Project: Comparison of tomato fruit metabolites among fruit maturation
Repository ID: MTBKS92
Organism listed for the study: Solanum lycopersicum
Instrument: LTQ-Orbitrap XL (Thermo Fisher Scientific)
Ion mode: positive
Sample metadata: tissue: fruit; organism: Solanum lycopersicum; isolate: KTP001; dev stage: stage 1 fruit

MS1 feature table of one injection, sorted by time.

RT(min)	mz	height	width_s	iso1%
0.32	158.003	4.1e5	15	-
0.48	195.088	3.6e5	24	-
0.54	102.091	1.1e6	41	-
0.57	171.149	4.0e5	13	-
0.66	110.008	1.1e6	6	-
0.66	151.035	7.8e5	9	-
0.68	125.986	2.0e6	4	10
0.70	152.036	2.2e6	4	13
0.72	151.035	2.9e7	6	13
0.72	223.989	1.1e7	5	27
0.72	156.014	6.2e6	5	4
0.72	125.986	6.1e6	5	3
0.72	170.066	5.3e6	6	14
0.72	128.019	3.9e6	5	4
0.72	146.165	3.2e6	10	8
0.72	239.967	2.6e6	5	14
0.72	114.988	2.4e6	6	13
0.72	129.040	2.1e6	6	4
0.72	242.000	2.0e6	5	27
0.72	167.013	1.9e6	6	6
0.72	265.016	1.8e6	5	24
0.72	198.940	1.7e6	5	14
0.72	200.973	1.6e6	5	-
0.72	132.998	1.5e6	6	12
0.72	243.020	1.1e6	5	23
0.72	105.003	1.0e6	6	14
0.72	268.948	1.0e6	5	-
0.72	382.928	7.9e5	5	-
0.72	171.992	7.8e5	6	-
0.72	157.015	7.6e5	6	-
0.72	183.963	6.8e5	5	-
0.72	184.960	6.4e5	5	-
0.72	284.046	6.1e5	5	20
0.72	384.926	5.5e5	5	-
0.72	130.965	5.4e5	6	-
0.72	410.923	5.3e5	5	-
0.72	175.045	5.1e5	6	15
0.72	129.020	4.8e5	6	-
0.72	270.945	4.3e5	5	-
0.72	201.974	4.3e5	5	-
0.72	216.951	4.2e5	5	-
0.72	147.050	4.2e5	6	-
0.72	383.929	4.1e5	5	-
0.72	169.046	4.1e5	6	-
0.72	202.971	3.9e5	5	-
0.72	129.139	3.9e5	10	-
0.72	269.949	3.7e5	5	-
0.72	337.969	3.5e5	5	-
0.72	258.997	3.5e5	5	-
0.72	312.920	3.4e5	5	-
0.72	102.034	3.4e5	5	-
0.72	123.040	3.2e5	6	-
0.72	309.974	3.1e5	5	-
0.74	110.009	4.1e7	6	13
0.74	199.255	2.9e5	6	-
0.76	147.113	7.0e6	5	-
0.76	130.086	3.1e6	5	-
0.76	156.077	1.2e6	5	5
0.76	112.087	3.0e5	6	-
0.78	203.223	7.4e5	5	-
0.78	160.181	3.4e5	12	-
0.81	112.896	1.9e6	4	-
0.81	174.896	1.4e6	4	-
0.81	102.055	8.8e5	5	-
0.83	122.925	9.0e6	7	-
0.83	222.988	5.5e6	4	5
0.83	208.973	1.7e6	5	-
0.83	209.957	1.4e6	5	-
0.83	189.160	1.0e6	5	-
0.83	147.076	1.0e6	5	-
0.83	164.074	9.0e5	8	6
0.83	130.050	5.2e5	5	-
0.83	431.937	3.5e5	7	-
0.85	167.022	2.4e6	5	-
0.85	175.119	1.9e6	6	5
0.85	296.066	1.2e6	6	-
0.85	171.017	7.7e5	5	-
0.85	175.144	3.2e5	9	-
0.87	104.071	7.1e7	8	0
0.87	219.027	2.0e7	6	6
0.87	185.032	4.1e6	6	8
0.87	203.053	3.4e5	6	-
0.89	104.071	6.0e7	5	0
0.89	104.107	2.0e7	5	5
0.89	147.076	1.0e7	6	-
0.89	105.074	2.8e6	6	11
0.89	148.060	1.8e6	5	-
0.89	133.061	7.8e5	6	-
0.89	282.087	4.2e5	5	-
0.91	381.079	1.1e7	5	13
0.91	258.110	6.8e5	14	10
0.91	446.187	6.0e5	5	-
0.91	723.196	4.2e5	3	-
0.91	266.123	4.1e5	5	-
0.93	134.045	1.9e6	5	-
0.93	145.050	8.4e5	5	9
0.93	325.113	6.9e5	20	13
0.93	573.107	5.9e5	11	-
0.93	256.082	5.9e5	3	-
0.93	131.118	5.3e5	3	-
0.93	138.058	5.2e5	3	-
0.93	175.108	4.0e5	3	-
0.93	460.203	3.9e5	3	-
0.93	124.039	3.6e5	5	-
0.93	286.092	3.2e5	5	-
0.93	160.097	3.1e5	6	-
0.93	346.047	3.0e5	11	-
0.95	230.990	3.0e7	10	6
0.95	118.086	2.8e7	5	6
0.95	308.091	4.7e6	5	-
0.95	130.086	2.1e6	5	-
0.95	120.066	1.7e6	6	6
0.95	175.024	1.3e6	8	-
0.95	139.058	1.2e6	7	-
0.95	102.055	1.1e6	8	4
0.95	163.060	1.1e6	24	-
0.95	189.123	8.7e5	5	8
0.95	310.113	8.4e5	3	-
0.95	106.050	7.2e5	6	-
0.95	423.017	5.8e5	8	-
0.95	179.049	5.4e5	6	-
0.95	127.039	5.1e5	21	-
0.95	361.053	4.2e5	10	-
0.95	215.016	3.9e5	11	-
0.95	184.073	3.0e5	11	-
0.97	130.050	1.6e7	7	5
0.97	116.034	7.4e5	6	-
0.97	133.032	4.9e5	7	-
0.99	147.076	2.5e7	10	5
0.99	118.086	2.2e7	8	7
0.99	182.081	1.5e7	5	9
0.99	165.055	5.0e6	5	9
0.99	148.060	3.1e6	11	5
0.99	134.045	2.6e6	6	5
0.99	132.102	3.2e5	5	-
1.00	130.050	1.5e7	9	5
1.00	104.107	3.1e6	5	-
1.00	268.946	1.7e6	9	7
1.00	460.973	1.1e6	9	14
1.00	106.050	7.6e5	8	-
1.00	611.062	3.1e5	11	-
1.00	101.071	2.9e5	13	-
1.02	134.045	2.6e6	9	5
1.02	587.094	3.1e5	13	28
1.04	147.077	1.6e7	5	-
1.06	118.086	8.2e6	8	-
1.08	132.102	1.6e7	6	6
1.08	360.150	4.6e5	15	12
1.12	132.102	1.5e7	7	7
1.14	210.061	1.7e6	16	-
1.14	193.034	1.3e6	17	-
1.16	147.077	4.2e6	5	-
1.18	132.102	1.1e7	12	-
1.18	118.086	6.0e6	8	-
1.20	102.091	7.9e5	17	-
1.20	198.097	5.3e5	15	9
1.22	130.050	3.7e6	12	-
1.24	145.050	8.0e5	20	-
1.24	180.087	7.0e5	17	-
1.24	177.039	5.4e5	6	-
1.28	129.018	1.2e6	4	-
1.28	147.029	1.1e6	4	-
1.30	210.061	1.4e7	6	6
1.30	193.034	9.7e6	6	6
1.30	308.091	8.4e6	5	11
1.30	175.024	7.1e6	5	6
1.30	150.058	3.4e6	4	4
1.30	133.032	9.5e5	5	-
1.30	179.049	8.6e5	5	-
1.30	157.013	7.5e5	4	8
1.30	170.081	4.7e5	6	-
1.30	104.053	4.5e5	5	-
1.30	402.088	4.4e5	6	-
1.30	139.003	4.1e5	6	-
1.30	189.123	3.0e5	6	8
1.32	130.050	7.0e6	9	6
1.32	175.024	5.9e6	6	7
1.32	129.018	1.3e6	5	-
1.32	322.077	8.3e5	5	-
1.34	102.091	8.8e5	26	-
1.36	132.102	2.4e7	6	-
1.36	409.019	3.2e5	12	12
1.41	324.129	8.8e5	11	14
1.41	136.076	6.3e5	5	-
1.43	132.102	8.2e7	7	0
1.43	182.081	1.1e7	5	18
1.43	133.105	5.4e6	6	3
1.44	136.076	3.0e6	3	11
1.44	374.108	4.3e5	7	16
1.44	147.044	3.5e5	5	-
1.48	182.081	3.3e7	7	9
1.48	165.055	1.1e7	7	10
1.48	147.044	6.2e5	5	8
1.48	123.044	3.9e5	8	-
1.48	119.049	3.4e5	8	-
1.50	132.102	6.1e7	7	0
1.50	133.105	4.0e6	7	-
1.52	176.092	6.9e5	8	7
1.54	132.100	7.1e5	7	-
1.54	132.098	3.6e5	7	-
1.56	127.039	3.7e5	5	-
1.58	121.065	6.5e5	10	7
1.58	138.091	3.2e5	10	-
1.65	268.104	2.2e6	9	11
1.67	132.102	6.3e6	8	-
1.69	102.091	9.6e5	10	-
1.69	104.071	6.2e5	10	-
1.69	171.149	3.7e5	31	-
1.76	152.057	5.5e5	6	-
1.83	284.099	8.2e5	12	11
1.83	118.086	7.4e5	18	-
1.86	102.091	9.3e5	7	-
1.86	152.057	7.9e5	7	6
1.88	104.071	4.8e5	23	-
1.88	168.088	4.0e5	12	6
1.91	132.102	2.8e6	19	-
1.98	127.039	4.1e5	25	-
2.00	118.086	7.3e5	9	-
2.00	195.088	3.6e5	66	-
2.03	102.091	1.0e6	18	-
2.03	452.176	3.8e5	15	20
2.05	130.050	6.7e5	19	-
2.05	127.039	3.7e5	10	-
2.17	102.091	8.8e5	13	-
2.17	177.102	5.1e5	10	-
2.17	145.050	4.8e5	9	7
2.20	160.076	1.3e6	9	-
2.20	207.050	2.9e5	18	9
2.22	132.102	1.8e6	13	-
2.24	118.086	5.8e5	18	-
2.31	160.076	2.6e6	8	-
2.33	132.102	1.7e6	26	-
2.33	120.081	1.0e6	4	-
2.33	145.050	4.4e5	18	-
2.40	120.081	7.3e6	4	8
2.40	167.090	1.8e6	4	-
2.40	177.102	1.5e6	14	11
2.42	160.076	3.1e6	7	12
2.49	120.081	3.7e7	8	10
2.49	149.060	1.3e6	7	10
2.52	166.086	1.0e8	9	0
2.52	167.090	8.8e6	10	5
2.52	131.049	6.6e5	8	8
2.54	103.054	5.9e5	9	7
2.54	331.165	5.2e5	14	17
2.56	167.090	1.0e7	15	4
2.56	166.089	8.9e5	19	20
2.56	148.076	2.9e5	15	-
2.58	120.081	4.1e7	11	0
2.58	102.091	7.2e5	7	-
2.61	166.086	9.3e7	11	0
2.61	131.049	5.5e5	8	11
2.65	166.092	7.2e5	14	6
2.71	120.081	1.3e7	6	-
2.73	209.128	2.9e5	23	14
2.75	120.081	9.1e6	5	-
2.75	132.102	1.1e6	9	-
2.77	102.091	9.3e5	10	-
2.82	120.081	2.2e6	10	-
2.84	132.102	1.1e6	6	-
2.89	145.050	3.9e5	25	-
2.91	132.102	1.0e6	31	-
2.94	130.050	5.1e5	18	7
2.99	120.081	5.2e5	17	-
3.05	158.003	3.6e5	43	-
3.10	127.039	3.8e5	71	8
3.10	195.088	3.7e5	36	-
3.20	102.091	9.7e5	30	-
3.36	132.102	7.5e5	20	-
3.36	145.050	4.4e5	44	-
3.36	158.003	3.3e5	12	-
3.41	102.091	9.7e5	6	-
3.55	220.118	1.0e6	25	-
3.57	102.091	8.9e5	8	-
3.62	122.096	3.5e5	18	10
3.71	127.039	3.5e5	33	-
3.71	158.003	3.4e5	603	-
3.76	102.091	9.5e5	16	-
3.87	130.050	5.0e5	49	-
4.15	102.091	9.9e5	24	-
4.40	102.091	9.4e5	18	-
4.46	127.039	3.1e5	9	-
4.49	132.102	3.4e5	70	-
4.61	145.050	3.5e5	15	-
4.80	171.149	3.9e5	377	-
4.83	102.091	1.0e6	26	-
4.89	145.050	3.3e5	11	-
4.92	127.039	3.1e5	63	-
4.95	382.171	3.2e5	22	15
5.04	102.091	9.7e5	9	-
5.20	145.050	3.2e5	25	-
5.23	130.050	4.0e5	7	-
5.25	102.091	1.1e6	12	-
5.34	130.050	4.1e5	64	-
5.43	102.091	1.1e6	8	-
5.60	206.100	7.5e5	5	-
5.71	284.197	1.7e6	30	14
5.71	189.074	1.4e6	8	-
5.73	146.060	4.6e5	12	-
5.79	205.097	1.5e7	20	12
5.79	188.071	1.3e7	20	12
5.79	409.187	6.4e5	15	23
6.09	102.091	1.1e6	12	-
6.12	145.050	2.9e5	116	-
6.20	446.250	1.0e6	22	22
6.23	251.139	7.5e5	21	13
6.29	102.091	1.1e6	15	-
6.32	240.171	7.6e5	15	14
6.46	155.154	9.1e5	10	10
6.49	102.091	1.1e6	14	-
6.52	144.081	4.2e5	5	-
6.66	130.050	4.0e5	57	-
6.71	144.081	4.7e6	11	10
6.71	102.091	1.1e6	15	-
6.73	161.107	1.8e6	10	10
6.78	144.081	4.1e6	4	-
6.80	161.107	1.5e6	9	-
6.88	265.155	3.3e5	19	14
6.94	298.097	5.0e5	12	13
7.06	102.091	1.2e6	34	-
7.17	254.186	1.1e6	16	13
7.47	102.091	1.1e6	7	-
7.56	102.091	1.2e6	14	-
7.67	416.239	1.9e6	19	21
7.70	102.091	1.1e6	12	-
7.81	102.091	1.2e6	23	-
7.81	130.050	3.8e5	67	-
7.93	372.213	6.1e5	13	20
8.21	266.162	4.7e5	13	26
8.21	171.149	3.6e5	9	-
8.43	450.197	4.2e5	13	22
8.46	102.091	1.2e6	15	-
8.62	102.091	1.1e6	13	-
8.62	210.160	5.4e5	7	-
8.73	265.143	7.1e5	15	17
8.73	445.207	4.0e5	13	24
8.76	427.196	4.1e5	13	22
8.76	462.233	4.0e5	15	25
8.81	165.055	6.5e5	12	10
8.84	344.134	5.4e6	16	17
8.84	102.091	1.2e6	7	-
8.84	147.044	3.4e5	18	11
8.95	130.050	3.7e5	29	-
9.01	102.091	1.2e6	12	-
9.04	293.150	1.1e6	14	14
9.16	102.091	1.3e6	17	-
9.32	130.050	3.7e5	17	-
9.50	235.180	2.4e6	442	-
9.56	265.155	2.5e6	12	16
9.56	102.091	1.3e6	18	-
9.76	319.151	3.1e5	15	17
9.96	102.091	1.2e6	21	-
10.05	209.117	2.3e6	16	13
10.05	406.207	1.3e6	16	21
10.11	102.091	1.2e6	10	-
10.26	163.039	3.0e6	7	-
10.26	420.186	1.7e6	12	19
10.31	355.102	9.0e6	17	18
10.31	372.129	5.9e5	15	16
10.33	163.039	3.0e6	11	10
10.41	438.233	4.6e5	13	21
10.50	102.091	1.3e6	16	-
10.50	195.088	4.0e5	556	-
10.53	323.160	4.1e5	13	17
10.60	102.091	1.3e6	9	-
10.60	209.117	3.7e5	15	11
10.78	130.050	3.6e5	8	-
11.03	102.091	1.3e6	21	-
11.06	171.149	4.2e5	296	-
11.06	276.181	3.7e5	13	16
11.22	177.167	4.0e5	17	27
11.22	387.201	3.8e5	15	21
11.22	195.065	3.8e5	13	10
11.22	353.327	2.9e5	15	23
11.25	102.091	1.2e6	9	-
11.25	168.654	5.7e5	17	21
11.34	355.102	4.9e5	16	18
11.34	163.039	3.1e5	16	10
11.44	102.091	1.3e6	24	-
11.44	227.128	1.3e6	15	13
11.44	406.207	1.1e6	22	16
11.44	389.181	3.2e5	11	20
11.87	102.091	1.3e6	9	-
12.25	130.050	3.6e5	86	-
12.34	307.176	5.1e5	13	15
12.49	102.091	1.4e6	15	-
12.49	464.176	3.8e5	11	21
12.68	102.091	1.4e6	22	-
12.74	434.202	1.0e6	11	19
12.96	102.091	1.3e6	9	-
13.08	102.091	1.3e6	20	-
13.08	130.050	3.8e5	54	-
13.54	102.091	1.4e6	19	-
13.95	130.050	3.7e5	52	-
14.04	102.091	1.5e6	32	-
14.38	195.088	3.7e5	713	-
14.41	158.003	3.2e5	63	-
14.41	473.213	3.0e5	11	18
14.44	102.091	1.4e6	26	-
14.54	102.091	1.4e6	15	-
